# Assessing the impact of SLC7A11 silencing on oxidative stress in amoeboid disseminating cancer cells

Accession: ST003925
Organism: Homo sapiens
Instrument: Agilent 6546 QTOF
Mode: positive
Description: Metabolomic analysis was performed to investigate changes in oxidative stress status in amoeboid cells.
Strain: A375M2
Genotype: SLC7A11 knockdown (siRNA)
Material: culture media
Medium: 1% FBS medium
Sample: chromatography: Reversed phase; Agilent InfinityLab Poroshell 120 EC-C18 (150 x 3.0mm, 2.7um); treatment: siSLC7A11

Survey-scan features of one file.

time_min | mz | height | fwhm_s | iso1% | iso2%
7.91 | 405.170 | 4.9e4 | 6 | 21 | -
7.93 | 120.080 | 1.2e7 | 12 | 11 | -
7.93 | 103.053 | 4.0e6 | 12 | 9 | -
7.93 | 107.048 | 8.0e5 | 12 | 8 | -
7.93 | 105.044 | 6.2e5 | 12 | 7 | -
7.93 | 131.048 | 2.4e5 | 12 | 11 | -
7.93 | 188.066 | 2.0e5 | 8 | 12 | -
7.93 | 369.109 | 9.5e4 | 9 | 21 | 4
7.93 | 379.993 | 8.6e4 | 11 | 14 | -
7.93 | 121.063 | 8.6e4 | 12 | - | -
7.93 | 210.048 | 6.5e4 | 9 | 12 | -
7.93 | 534.186 | 4.9e4 | 9 | 31 | -
7.95 | 119.072 | 1.7e5 | 12 | - | -
7.95 | 105.068 | 1.4e5 | 12 | - | -
7.95 | 102.045 | 1.3e5 | 11 | - | -
7.96 | 423.140 | 6.6e4 | 5 | 23 | -
7.98 | 242.098 | 4.0e6 | 9 | 10 | 2
7.98 | 220.116 | 1.2e6 | 5 | 11 | 2
7.98 | 461.206 | 3.0e5 | 5 | 22 | 5
7.98 | 202.105 | 2.2e5 | 5 | 11 | -
7.98 | 184.095 | 1.4e5 | 5 | 11 | -
7.98 | 264.079 | 1.1e5 | 7 | 10 | -
7.98 | 483.188 | 6.0e4 | 5 | 25 | -
7.98 | 124.074 | 5.1e4 | 5 | 9 | -
8.00 | 477.171 | 8.9e4 | 5 | 23 | -
8.00 | 258.063 | 8.5e4 | 7 | 13 | 7
8.00 | 434.025 | 7.9e4 | 9 | 15 | 5
8.03 | 411.220 | 1.2e5 | 7 | 26 | 5
8.05 | 267.092 | 5.0e4 | 5 | 11 | -
8.06 | 211.142 | 2.7e5 | 5 | 12 | -
8.06 | 433.202 | 1.2e5 | 7 | 22 | 5
8.08 | 383.189 | 2.3e5 | 9 | 23 | 4
8.08 | 405.171 | 6.8e4 | 6 | 20 | -
8.10 | 195.111 | 1.6e5 | 13 | 12 | 1
8.10 | 376.144 | 8.8e4 | 9 | 18 | 4
8.11 | 269.054 | 1.1e5 | 5 | 13 | 5
8.11 | 276.129 | 5.2e4 | 4 | - | -
8.11 | 202.015 | 5.1e4 | 5 | 8 | -
8.15 | 302.193 | 1.1e5 | 7 | 15 | -
8.16 | 354.163 | 1.0e5 | 12 | 23 | 4
8.20 | 295.126 | 2.0e6 | 9 | 17 | 3
8.20 | 277.116 | 6.4e5 | 9 | 15 | 2
8.20 | 259.105 | 4.8e5 | 9 | 16 | 2
8.21 | 327.152 | 1.0e5 | 8 | 18 | 3
8.23 | 317.110 | 6.3e4 | 6 | 21 | -
8.25 | 158.959 | 5.5e4 | 41 | - | -
8.31 | 232.152 | 4.9e5 | 13 | 13 | 2
8.31 | 196.906 | 1.1e5 | 41 | - | -
8.31 | 173.079 | 8.2e4 | 9 | 12 | -
8.31 | 118.919 | 7.0e4 | 40 | - | -
8.38 | 261.128 | 1.0e5 | 7 | 14 | 3
8.40 | 327.152 | 1.7e5 | 7 | 18 | 3
8.45 | 297.139 | 1.0e5 | 6 | 16 | -
8.45 | 229.153 | 6.4e4 | 6 | 14 | -
8.45 | 275.158 | 5.9e4 | 6 | 15 | -
8.45 | 495.198 | 5.8e4 | 6 | 23 | 7
8.46 | 295.091 | 1.1e6 | 6 | 15 | 2
8.46 | 442.143 | 3.0e5 | 6 | 23 | 5
8.46 | 464.125 | 2.5e5 | 6 | 22 | 4
8.46 | 176.055 | 1.1e5 | 6 | - | -
8.46 | 883.279 | 5.6e4 | 5 | 49 | 15
8.48 | 209.126 | 6.3e4 | 7 | 13 | -
8.48 | 120.043 | 6.0e4 | 6 | 11 | -
8.50 | 277.113 | 5.2e4 | 7 | 16 | -
8.53 | 277.077 | 1.7e5 | 31 | 15 | -
8.53 | 255.095 | 5.0e4 | 36 | 18 | -
8.55 | 209.090 | 6.2e4 | 36 | 13 | -
8.60 | 214.916 | 1.4e5 | 40 | - | -
8.61 | 295.126 | 7.7e5 | 4 | 15 | 2
8.61 | 408.167 | 3.2e5 | 5 | - | -
8.61 | 152.069 | 2.1e5 | 4 | 11 | -
8.61 | 134.059 | 7.7e4 | 4 | 9 | -
8.70 | 242.032 | 3.9e5 | 7 | 10 | 2
8.70 | 226.054 | 1.4e5 | 8 | 22 | 19
8.70 | 399.104 | 1.0e5 | 11 | - | -
8.70 | 393.971 | 8.5e4 | 6 | 12 | 3
8.71 | 196.026 | 2.5e5 | 10 | 9 | 1
8.71 | 371.989 | 2.4e5 | 12 | 11 | 3
8.71 | 124.990 | 1.5e5 | 11 | 7 | -
8.71 | 112.038 | 8.1e4 | 10 | - | -
8.71 | 114.026 | 8.0e4 | 14 | 13 | -
8.73 | 180.062 | 7.5e6 | 10 | 9 | 1
8.73 | 177.053 | 2.2e5 | 10 | 20 | -
8.75 | 305.154 | 8.5e4 | 6 | 14 | -
8.76 | 408.167 | 7.6e5 | 6 | 21 | 5
8.76 | 249.059 | 6.6e4 | 8 | 13 | -
8.80 | 126.054 | 2.5e6 | 12 | 7 | 1
8.80 | 113.022 | 1.3e6 | 14 | - | -
8.80 | 205.095 | 1.0e6 | 6 | 13 | 1
8.80 | 158.080 | 4.2e5 | 6 | - | -
8.80 | 227.077 | 7.0e4 | 6 | 15 | -
8.81 | 188.069 | 4.0e6 | 7 | 13 | 1
8.81 | 146.059 | 1.1e6 | 7 | 10 | 1
8.81 | 118.064 | 7.5e5 | 7 | 9 | 1
8.81 | 144.079 | 7.4e5 | 6 | 10 | -
8.81 | 143.072 | 4.3e5 | 7 | - | -
8.81 | 159.090 | 4.2e5 | 7 | 12 | 1
8.81 | 132.080 | 4.2e5 | 7 | 10 | -
8.81 | 115.053 | 2.9e5 | 7 | 11 | -
8.81 | 117.056 | 2.8e5 | 7 | - | -
8.81 | 170.058 | 2.3e5 | 7 | 16 | 2
8.81 | 142.064 | 2.3e5 | 7 | - | -
8.81 | 130.064 | 1.8e5 | 7 | 12 | -
8.81 | 400.114 | 9.8e4 | 8 | 21 | 4
8.81 | 117.068 | 6.9e4 | 7 | - | -
8.86 | 406.169 | 6.9e5 | 6 | 21 | -
8.86 | 360.163 | 9.5e4 | 6 | 20 | 4
8.86 | 428.150 | 5.2e4 | 7 | 21 | 5
8.90 | 438.151 | 5.4e4 | 8 | 23 | -
8.95 | 197.127 | 1.6e7 | 8 | 14 | 1
8.95 | 243.132 | 1.2e6 | 8 | 13 | 2
8.95 | 287.095 | 1.1e6 | 6 | 12 | 2
8.95 | 265.113 | 4.5e5 | 7 | 15 | 2
8.95 | 551.202 | 2.1e5 | 6 | 27 | 5
8.95 | 523.203 | 1.9e5 | 6 | 29 | 5
8.95 | 793.324 | 1.7e5 | 5 | 41 | 11
8.95 | 457.041 | 1.2e5 | 8 | 16 | 4
8.95 | 169.132 | 1.1e5 | 8 | 11 | -
8.95 | 215.137 | 1.1e5 | 8 | 12 | -
8.95 | 143.080 | 1.0e5 | 8 | - | -
8.95 | 815.308 | 7.9e4 | 6 | 36 | 11
8.95 | 281.078 | 7.5e4 | 8 | 17 | 3
8.95 | 507.226 | 7.2e4 | 6 | 38 | 20
8.95 | 765.327 | 7.2e4 | 6 | 45 | 11
8.95 | 529.215 | 6.3e4 | 6 | 32 | 14
8.95 | 699.165 | 6.2e4 | 7 | 28 | 9
8.95 | 809.291 | 5.9e4 | 6 | 40 | 12
8.95 | 144.100 | 5.2e4 | 8 | - | -
8.95 | 787.308 | 5.1e4 | 6 | 42 | 14
8.95 | 545.185 | 4.9e4 | 6 | 26 | -
8.96 | 155.116 | 1.0e5 | 7 | 10 | -
9.03 | 180.061 | 6.6e5 | 6 | - | -
9.05 | 214.916 | 1.2e5 | 8 | 2 | -
9.05 | 349.180 | 1.0e5 | 6 | 16 | 3
9.05 | 196.906 | 8.3e4 | 8 | - | -
9.05 | 118.919 | 5.4e4 | 7 | - | -
9.06 | 212.087 | 6.2e5 | 5 | 10 | 1
9.06 | 127.038 | 7.9e4 | 6 | 10 | -
9.13 | 188.028 | 6.6e5 | 7 | 8 | 1
9.13 | 138.021 | 2.3e5 | 9 | 8 | -
9.13 | 182.011 | 9.0e4 | 10 | 7 | -
9.13 | 379.954 | 7.1e4 | 7 | 10 | -
9.13 | 518.105 | 6.5e4 | 5 | 22 | -
9.13 | 220.933 | 5.7e4 | 8 | - | -
9.13 | 347.049 | 5.4e4 | 7 | 17 | -
9.15 | 126.054 | 3.4e6 | 10 | 7 | 1
9.15 | 166.046 | 1.1e6 | 8 | 7 | -
9.15 | 325.068 | 8.6e5 | 7 | 14 | 3
9.15 | 309.090 | 2.7e5 | 7 | 27 | 20
9.15 | 221.111 | 1.8e5 | 7 | 24 | 16
9.15 | 353.066 | 1.4e5 | 5 | 15 | 3
9.15 | 357.973 | 1.3e5 | 8 | 10 | 3
9.15 | 237.089 | 1.1e5 | 7 | 14 | -
9.15 | 468.125 | 7.2e4 | 6 | 20 | 6
9.15 | 281.078 | 5.0e4 | 7 | 15 | -
9.16 | 144.064 | 2.1e5 | 15 | 9 | -
9.18 | 351.090 | 6.8e4 | 10 | 20 | -
9.20 | 345.103 | 7.0e4 | 10 | 19 | -
9.20 | 390.156 | 6.3e4 | 5 | 21 | -
9.20 | 472.153 | 5.1e4 | 10 | 39 | 17
9.21 | 488.130 | 1.2e5 | 9 | 23 | 6
9.25 | 261.121 | 4.0e6 | 7 | 17 | 2
9.25 | 307.126 | 2.5e6 | 8 | 20 | 3
9.25 | 135.067 | 1.2e6 | 7 | 9 | 1
9.25 | 329.108 | 6.9e5 | 7 | 16 | 3
9.25 | 165.053 | 3.9e5 | 6 | 17 | -
9.25 | 123.043 | 2.4e5 | 7 | 9 | -
9.25 | 107.048 | 2.3e5 | 7 | - | -
9.25 | 134.059 | 1.3e5 | 7 | - | -
9.25 | 119.048 | 1.1e5 | 7 | 14 | 7
9.25 | 521.035 | 7.4e4 | 9 | 22 | 5
9.25 | 120.043 | 7.0e4 | 7 | 10 | -
9.25 | 147.043 | 6.8e4 | 7 | 10 | -
9.25 | 635.224 | 5.1e4 | 6 | 35 | 12
9.28 | 311.155 | 1.6e5 | 5 | 19 | -
9.30 | 408.166 | 7.7e4 | 6 | 26 | 7
9.31 | 393.206 | 1.1e5 | 6 | 18 | 4
9.33 | 325.068 | 4.5e5 | 6 | 15 | -
9.33 | 188.028 | 4.0e5 | 6 | 7 | 1
9.33 | 309.090 | 1.5e5 | 6 | 28 | 17
9.33 | 221.111 | 1.3e5 | 6 | 24 | 14
9.33 | 357.973 | 9.7e4 | 6 | 10 | 4
9.33 | 237.089 | 6.9e4 | 6 | - | -
9.33 | 353.066 | 6.7e4 | 5 | 15 | -
9.33 | 379.954 | 6.2e4 | 6 | 9 | -
9.41 | 399.124 | 9.7e4 | 5 | 22 | 5
9.43 | 180.061 | 2.2e5 | 7 | 9 | 1
9.43 | 246.168 | 2.0e5 | 5 | 17 | 2
9.43 | 377.142 | 2.0e5 | 5 | 21 | 4
9.46 | 329.108 | 3.0e6 | 8 | 21 | 3
9.46 | 119.048 | 1.0e5 | 7 | 16 | 7
9.46 | 521.035 | 7.1e4 | 9 | 20 | 7
9.46 | 147.043 | 6.1e4 | 7 | 10 | -
9.46 | 289.173 | 5.1e4 | 5 | - | -
9.48 | 261.121 | 5.6e6 | 7 | 16 | 2
9.48 | 307.126 | 1.5e6 | 7 | 18 | 3
9.48 | 135.067 | 1.5e6 | 7 | 9 | 1
9.48 | 165.053 | 3.0e5 | 7 | - | -
9.48 | 107.048 | 2.9e5 | 7 | - | -
9.48 | 123.043 | 1.9e5 | 7 | 8 | -
9.48 | 134.059 | 1.6e5 | 7 | - | -
9.48 | 635.225 | 1.1e5 | 6 | 38 | 11
9.48 | 120.043 | 8.2e4 | 7 | 8 | -
9.48 | 651.191 | 7.2e4 | 7 | 35 | 10
9.48 | 827.154 | 5.1e4 | 7 | 36 | 10
9.52 | 587.197 | 7.3e4 | 5 | 23 | -
9.53 | 243.132 | 4.6e5 | 7 | 14 | 2
9.53 | 351.090 | 1.1e5 | 10 | 16 | 4
9.53 | 437.232 | 9.3e4 | 6 | 22 | -
9.53 | 169.132 | 7.9e4 | 7 | 14 | -
9.53 | 143.080 | 6.7e4 | 8 | 9 | -
9.55 | 197.127 | 1.3e7 | 7 | 13 | 1
9.55 | 265.114 | 1.4e6 | 8 | 12 | 2
9.55 | 155.116 | 9.2e4 | 7 | 11 | -
9.55 | 523.203 | 8.5e4 | 6 | 31 | 7
9.55 | 793.325 | 5.9e4 | 5 | 41 | 10
9.55 | 457.041 | 5.9e4 | 7 | 15 | 5
9.55 | 281.078 | 5.4e4 | 7 | 13 | -
9.57 | 287.095 | 6.6e5 | 5 | 12 | 2
9.57 | 555.175 | 5.4e4 | 5 | 32 | 10
9.57 | 551.201 | 5.0e4 | 5 | 26 | -
9.58 | 181.096 | 2.7e6 | 6 | 11 | 1
9.58 | 229.099 | 1.7e6 | 6 | 12 | 5
9.58 | 275.104 | 7.8e5 | 6 | 13 | 5
9.58 | 133.030 | 2.1e5 | 6 | 6 | 5
9.58 | 297.085 | 1.8e5 | 6 | 15 | 5
9.58 | 319.067 | 1.6e5 | 6 | 16 | 6
9.58 | 227.100 | 8.1e4 | 6 | 13 | -
9.58 | 489.012 | 5.1e4 | 6 | 17 | 9
9.60 | 362.238 | 1.1e5 | 6 | 23 | -
9.62 | 311.155 | 2.3e5 | 6 | 18 | 3
9.63 | 180.061 | 1.7e5 | 22 | 9 | 1
9.63 | 289.173 | 9.1e4 | 8 | 15 | -
9.63 | 243.168 | 7.9e4 | 8 | 19 | -
9.73 | 246.168 | 1.2e5 | 6 | 14 | -
9.73 | 481.258 | 1.0e5 | 5 | 25 | 6
9.78 | 299.064 | 8.6e4 | 5 | 12 | 7
9.80 | 491.123 | 6.0e5 | 10 | 22 | 11
9.80 | 513.104 | 9.5e4 | 10 | 25 | 13
9.82 | 212.087 | 2.4e5 | 5 | 9 | -
9.85 | 214.916 | 1.3e5 | 28 | - | -
9.85 | 118.919 | 6.2e4 | 25 | - | -
9.88 | 196.906 | 8.7e4 | 28 | - | -
9.92 | 525.284 | 9.0e4 | 5 | 26 | 8
9.95 | 175.033 | 7.0e4 | 8 | 8 | -
10.00 | 481.208 | 3.1e5 | 6 | 24 | 7
10.00 | 503.189 | 4.9e4 | 5 | 31 | -
10.00 | 385.241 | 4.9e4 | 5 | 24 | -
10.02 | 181.096 | 3.6e6 | 6 | 11 | 1
10.02 | 229.099 | 2.5e6 | 6 | 12 | 5
10.02 | 297.085 | 1.7e6 | 6 | 13 | 5
10.02 | 491.123 | 9.4e5 | 10 | 23 | 11
10.02 | 275.104 | 7.1e5 | 6 | 13 | 5
10.02 | 513.104 | 2.8e5 | 11 | 23 | 14
10.02 | 133.030 | 1.8e5 | 6 | 8 | 5
10.02 | 489.012 | 5.6e4 | 7 | 15 | 10
10.02 | 245.057 | 4.9e4 | 10 | 14 | -
10.03 | 227.100 | 6.3e4 | 6 | 13 | -
10.05 | 319.067 | 3.3e5 | 7 | 14 | -
10.07 | 569.309 | 8.1e4 | 6 | 27 | 7
10.08 | 475.321 | 1.1e5 | 5 | 32 | 6
10.08 | 597.189 | 5.5e4 | 4 | 22 | -
10.12 | 211.143 | 1.8e7 | 9 | - | -
10.12 | 257.147 | 2.3e6 | 8 | - | -
10.12 | 143.080 | 1.6e6 | 8 | 7 | 1
10.12 | 301.111 | 1.5e6 | 6 | 13 | 2
10.12 | 279.129 | 4.8e5 | 6 | 13 | 2
10.12 | 579.232 | 2.5e5 | 5 | 27 | 5
10.12 | 551.234 | 2.4e5 | 6 | 29 | 6
10.12 | 835.370 | 2.1e5 | 5 | 49 | 14
10.12 | 101.070 | 2.0e5 | 8 | 6 | -
10.12 | 115.085 | 1.6e5 | 8 | 7 | -
10.12 | 557.248 | 1.3e5 | 6 | 32 | 10
10.12 | 807.373 | 1.2e5 | 5 | 42 | 13
10.12 | 535.257 | 9.5e4 | 6 | 41 | 22
10.12 | 851.338 | 9.3e4 | 6 | 44 | 53
10.12 | 857.354 | 8.6e4 | 5 | 42 | 13
10.12 | 829.355 | 8.6e4 | 6 | 47 | 13
10.12 | 112.111 | 7.9e4 | 8 | 10 | -
10.12 | 183.147 | 7.7e4 | 8 | 13 | -
10.12 | 727.196 | 7.0e4 | 6 | 32 | -
10.12 | 573.216 | 6.5e4 | 6 | 29 | -
10.12 | 317.084 | 6.3e4 | 6 | 15 | -
10.12 | 220.933 | 5.2e4 | 7 | - | -
10.12 | 169.132 | 5.0e4 | 8 | 12 | -
10.12 | 125.070 | 5.0e4 | 8 | - | -
10.13 | 318.139 | 1.1e5 | 6 | 20 | -
10.13 | 259.152 | 5.0e4 | 8 | 10 | -
10.18 | 491.122 | 3.1e5 | 11 | 23 | 12
10.20 | 202.082 | 6.6e4 | 4 | - | -
10.20 | 335.103 | 6.3e4 | 7 | 20 | -
10.20 | 160.041 | 5.2e4 | 6 | - | -
10.22 | 390.156 | 3.6e5 | 5 | 21 | 6
10.22 | 575.124 | 2.7e5 | 9 | 28 | 17
10.22 | 613.335 | 6.8e4 | 5 | 32 | -
10.23 | 597.105 | 6.5e4 | 9 | 30 | 16
10.25 | 573.215 | 5.4e4 | 6 | 29 | -
10.27 | 212.145 | 2.8e6 | 7 | 9 | 1
10.27 | 169.095 | 2.3e6 | 7 | 9 | 1
10.27 | 155.080 | 1.4e6 | 7 | 8 | 1
10.27 | 126.054 | 1.4e6 | 7 | 7 | 1
10.27 | 301.111 | 9.5e5 | 6 | 14 | 2
10.27 | 211.217 | 4.8e5 | 4 | - | -
10.27 | 258.150 | 3.6e5 | 7 | - | -
10.27 | 551.234 | 1.8e5 | 5 | 32 | 7
10.27 | 835.369 | 1.8e5 | 6 | 43 | 15
10.27 | 513.103 | 1.8e5 | 11 | 24 | 13
10.27 | 579.232 | 1.8e5 | 6 | 31 | -
10.27 | 113.070 | 1.7e5 | 7 | 6 | -
10.27 | 127.085 | 1.6e5 | 7 | 8 | -
10.27 | 229.152 | 1.6e5 | 7 | 16 | -
10.27 | 471.056 | 1.2e5 | 8 | 17 | 4
10.27 | 211.125 | 1.1e5 | 7 | - | -
10.27 | 807.373 | 9.4e4 | 5 | 50 | -
10.27 | 557.248 | 8.9e4 | 6 | 29 | 12
10.27 | 857.354 | 8.7e4 | 6 | 45 | 13
10.27 | 295.094 | 8.0e4 | 17 | 14 | -
10.27 | 851.337 | 7.8e4 | 5 | 45 | -
10.27 | 727.196 | 7.3e4 | 6 | 29 | 8
10.27 | 535.257 | 7.1e4 | 6 | 36 | -
10.27 | 829.354 | 7.0e4 | 5 | 49 | 14
10.27 | 158.116 | 7.0e4 | 7 | 12 | -
10.27 | 280.132 | 5.8e4 | 7 | - | -
10.27 | 141.101 | 5.0e4 | 7 | 9 | -
10.32 | 368.118 | 8.4e4 | 7 | 25 | 4
10.32 | 481.207 | 7.3e4 | 5 | 29 | 8
10.33 | 657.360 | 8.0e4 | 5 | 37 | -
10.35 | 346.136 | 9.0e4 | 7 | 22 | 3
10.37 | 475.321 | 3.1e5 | 6 | 27 | 5
10.37 | 214.916 | 1.3e5 | 25 | 2 | -
10.37 | 196.906 | 1.0e5 | 23 | - | -
10.37 | 118.919 | 6.2e4 | 23 | - | -
10.37 | 158.959 | 5.5e4 | 23 | - | -
10.42 | 588.404 | 6.4e4 | 6 | 31 | 6
10.48 | 318.139 | 5.2e4 | 6 | 16 | -
10.50 | 120.054 | 7.6e4 | 9 | 9 | -
10.55 | 175.032 | 1.3e5 | 11 | 8 | -
10.55 | 473.103 | 5.7e4 | 7 | 21 | 4
10.57 | 321.059 | 8.5e4 | 9 | 14 | -
10.65 | 816.228 | 5.0e4 | 6 | - | -
10.68 | 372.119 | 3.1e5 | 14 | 20 | 6
10.68 | 348.113 | 9.4e4 | 7 | 19 | -
10.70 | 857.354 | 7.2e4 | 5 | 46 | -
10.72 | 301.111 | 7.1e5 | 6 | 14 | 2
10.72 | 835.370 | 1.5e5 | 5 | 48 | 14
10.72 | 557.249 | 1.1e5 | 6 | 27 | -
10.72 | 579.232 | 8.3e4 | 6 | 34 | -
10.72 | 851.337 | 6.4e4 | 5 | 36 | 12
10.73 | 211.142 | 1.7e7 | 8 | 15 | 1
10.73 | 169.095 | 2.2e6 | 7 | 10 | 1
10.73 | 279.129 | 1.7e6 | 8 | 14 | 2
10.73 | 257.147 | 1.5e6 | 7 | 14 | 2
10.73 | 155.080 | 1.3e6 | 7 | 8 | 1
10.73 | 126.054 | 1.2e6 | 7 | 7 | 1
10.73 | 551.233 | 1.5e5 | 6 | 32 | 6
10.73 | 127.085 | 1.5e5 | 7 | 8 | -
10.73 | 471.056 | 8.3e4 | 9 | 17 | 6
10.73 | 229.152 | 8.0e4 | 7 | 12 | -
10.73 | 295.094 | 7.4e4 | 9 | 14 | -
10.73 | 807.373 | 7.0e4 | 5 | 44 | 12
10.73 | 829.355 | 6.9e4 | 6 | 40 | 12
10.73 | 112.111 | 6.1e4 | 7 | 8 | -
10.73 | 573.215 | 5.7e4 | 6 | 27 | -
10.73 | 535.257 | 5.2e4 | 6 | 42 | 21
10.75 | 113.070 | 1.4e5 | 7 | 7 | -
10.75 | 141.101 | 5.0e4 | 7 | 10 | -
10.77 | 355.060 | 8.4e5 | 8 | 21 | 5
10.77 | 273.088 | 5.4e4 | 9 | - | -
10.82 | 326.114 | 1.0e5 | 14 | 18 | 6
10.83 | 394.100 | 1.8e5 | 13 | 18 | 7
10.85 | 515.164 | 8.7e4 | 5 | 28 | 12
10.93 | 211.142 | 7.7e6 | 8 | 13 | 1
10.93 | 143.080 | 6.4e5 | 8 | 7 | -
10.93 | 301.110 | 1.2e5 | 6 | 16 | -
10.93 | 101.070 | 7.5e4 | 8 | - | -
10.93 | 115.085 | 6.4e4 | 8 | - | -
11.02 | 515.163 | 7.2e4 | 6 | 28 | -
11.15 | 355.059 | 1.7e5 | 17 | 25 | -
11.27 | 309.123 | 4.1e6 | 8 | 19 | 5
11.27 | 331.105 | 1.6e6 | 9 | 18 | 5
11.27 | 174.056 | 9.6e5 | 9 | 8 | 5
11.27 | 353.112 | 8.2e5 | 10 | 18 | 6
11.27 | 128.051 | 5.6e5 | 9 | 7 | 5
11.27 | 160.041 | 4.7e5 | 9 | 8 | 6
11.27 | 335.102 | 3.8e5 | 10 | 20 | 6
11.27 | 253.128 | 3.4e5 | 9 | 18 | 2
11.27 | 177.100 | 3.1e5 | 9 | 13 | -
11.27 | 639.220 | 2.7e5 | 7 | 34 | 16
11.27 | 263.118 | 2.4e5 | 9 | 18 | 5
11.27 | 136.074 | 1.4e5 | 9 | 10 | -
11.27 | 683.209 | 1.2e5 | 7 | 43 | 17
11.27 | 100.038 | 9.3e4 | 9 | 10 | 18
11.27 | 347.077 | 6.4e4 | 9 | 19 | 16
11.27 | 113.028 | 5.6e4 | 9 | - | -
11.27 | 164.051 | 5.5e4 | 9 | 12 | -
11.27 | 617.238 | 5.2e4 | 5 | 34 | 16
11.27 | 191.082 | 5.1e4 | 9 | 11 | -
11.27 | 275.135 | 4.9e4 | 9 | 22 | -
11.28 | 375.094 | 3.5e5 | 8 | 20 | 6
11.28 | 114.035 | 1.3e5 | 9 | 6 | 6
